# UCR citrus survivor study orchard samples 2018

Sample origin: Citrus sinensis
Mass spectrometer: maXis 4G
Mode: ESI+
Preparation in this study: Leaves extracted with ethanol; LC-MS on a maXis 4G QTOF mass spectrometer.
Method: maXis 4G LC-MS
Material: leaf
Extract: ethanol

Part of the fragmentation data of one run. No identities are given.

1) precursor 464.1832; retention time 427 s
High, >20%: [265.084, 464.184]
Mid, 5-20%: [222.089, 266.087]

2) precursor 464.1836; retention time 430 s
High, >20%: [265.084, 464.184]
Mid, 5-20%: [222.090, 266.088]

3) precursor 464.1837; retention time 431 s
High, >20%: [265.085, 464.184]
Mid, 5-20%: [222.089, 266.087, 288.087]
Low, <5%: [273.060, 382.105]

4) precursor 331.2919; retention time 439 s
High, >20%: [81.047, 111.064, 243.222, 331.292]
Mid, 5-20%: [81.086, 107.107, 147.147, 163.182, 169.121, 203.220, 244.224, 261.239]
Low, <5%: [119.110, 129.077]

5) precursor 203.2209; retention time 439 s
High, >20%: [95.104, 109.123, 119.110, 147.147, 203.221]
Mid, 5-20%: [81.086, 105.090, 107.107, 121.125, 123.142, 133.129, 135.144, 149.164, 161.166]

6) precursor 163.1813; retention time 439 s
High, >20%: [81.086, 107.107, 163.182]
Mid, 5-20%: [79.070, 95.104, 121.125]
Low, <5%: [93.088, 108.111, 135.144]

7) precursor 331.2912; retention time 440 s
High, >20%: [81.047, 111.064, 243.222, 331.291]
Mid, 5-20%: [81.086, 95.104, 107.107, 133.128, 147.146, 163.181, 169.119, 203.222, 244.226, 261.233]

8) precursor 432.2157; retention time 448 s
High, >20%: [226.121, 432.215]
Mid, 5-20%: [227.125]
Low, <5%: [229.085, 244.133, 247.100]

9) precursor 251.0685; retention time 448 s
High, >20%: [251.070]
Mid, 5-20%: [83.088, 93.071, 95.081, 107.088, 136.932, 175.031, 191.184, 198.064, 210.121, 235.129, 235.239, 239.102, 243.109]

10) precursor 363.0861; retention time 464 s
High, >20%: [131.049, 189.055]
Mid, 5-20%: [190.057, 363.085]
Low, <5%: [132.051]

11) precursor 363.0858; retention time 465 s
High, >20%: [131.049, 189.055]
Mid, 5-20%: [190.057, 361.230]

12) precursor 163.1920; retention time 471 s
High, >20%: [81.092, 107.114, 163.192]
Mid, 5-20%: [79.075, 93.095, 95.111]
Low, <5%: [108.118, 121.134]

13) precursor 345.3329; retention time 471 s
High, >20%: [81.053, 125.091, 243.238, 345.335]
Mid, 5-20%: [81.092, 95.111, 107.114, 133.138, 143.106, 147.156, 163.192, 203.234, 244.242, 261.253]

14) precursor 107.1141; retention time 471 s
High, >20%: [79.075, 107.114]
Mid, 5-20%: [91.078, 105.096]

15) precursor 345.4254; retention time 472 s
High, >20%: [81.074, 125.125, 243.303, 345.427]
Mid, 5-20%: [81.114, 107.143, 143.145, 183.198, 244.307, 261.321]
Low, <5%: [126.128]

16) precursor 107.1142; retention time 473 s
High, >20%: [79.075, 107.114]
Mid, 5-20%: [91.078, 105.098]
Low, <5%: [92.085]

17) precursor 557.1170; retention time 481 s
High, >20%: [203.033, 245.038, 257.034, 258.037, 313.088]
Mid, 5-20%: [134.035, 175.007, 187.004, 214.995, 246.039, 256.014, 284.003, 314.090, 500.080]

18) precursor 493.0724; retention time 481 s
High, >20%: [493.073]
Mid, 5-20%: [265.036]
Low, <5%: [251.022, 252.026, 266.038]

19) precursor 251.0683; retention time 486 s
High, >20%: [251.070]
Mid, 5-20%: [85.064, 109.101, 152.064, 165.059, 180.147, 181.083, 194.096, 195.062, 208.110, 220.108, 234.124, 235.131, 238.092]

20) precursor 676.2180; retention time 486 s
High, >20%: [283.046, 323.079, 338.104, 339.111, 676.219]
Mid, 5-20%: [219.066, 270.075, 284.053, 310.107, 322.069, 324.084, 340.113, 404.152, 446.195]

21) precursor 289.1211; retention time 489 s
High, >20%: [219.092, 247.086, 248.094, 289.121]
Mid, 5-20%: [143.060, 229.083, 231.090, 232.098, 246.102, 249.097, 251.066]
Low, <5%: [220.091, 233.102, 275.073]

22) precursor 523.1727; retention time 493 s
High, >20%: [265.083, 523.172]
Mid, 5-20%: [104.106, 184.072, 281.077, 521.156]
Low, <5%: [181.088, 187.037, 213.056, 242.096, 266.085, 283.092, 287.074, 353.306]

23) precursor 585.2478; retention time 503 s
High, >20%: [131.048, 189.054, 190.059, 281.117, 345.240, 483.180, 484.183]
Mid, 5-20%: [159.042, 203.072, 229.087, 282.124, 293.115, 307.133, 485.191]

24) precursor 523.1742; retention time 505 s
High, >20%: [265.087, 523.174]
Mid, 5-20%: [266.087, 281.083]
Low, <5%: [95.084, 159.118, 175.041, 223.066, 264.138, 284.143, 299.138, 313.140, 363.035, 521.310]

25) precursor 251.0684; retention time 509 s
High, >20%: [195.064, 251.072]
Mid, 5-20%: [107.049, 109.120, 140.936, 151.074, 155.073, 156.091, 177.061, 189.026, 220.108, 234.141, 235.025, 238.998]

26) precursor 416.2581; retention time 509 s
High, >20%: [105.034, 254.118, 416.261]
Mid, 5-20%: [106.037, 121.066, 151.074, 185.094, 188.035, 189.053, 255.123, 414.319]
Low, <5%: [77.037, 240.100, 258.068]

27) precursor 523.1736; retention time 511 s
High, >20%: [265.085, 523.172]
Mid, 5-20%: [281.080]
Low, <5%: [107.087, 133.103, 147.117, 159.119, 161.132, 215.181, 266.084, 282.079, 299.093, 467.316, 481.370]

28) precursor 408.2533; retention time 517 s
High, >20%: [246.113, 408.253]
Mid, 5-20%: [121.029, 152.070, 180.066, 187.076, 230.118, 247.116]
Low, <5%: [86.024, 147.068, 164.071, 173.098, 188.081, 248.122]

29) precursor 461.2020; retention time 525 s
High, >20%: [81.051, 107.062, 119.059, 145.033, 161.097, 163.112, 183.040, 197.052, 235.060, 359.158, 360.161]
Mid, 5-20%: [175.109, 227.129, 249.075]

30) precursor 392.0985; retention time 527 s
High, >20%: [336.048, 337.050, 392.097]
Mid, 5-20%: [121.000, 294.047, 306.006]
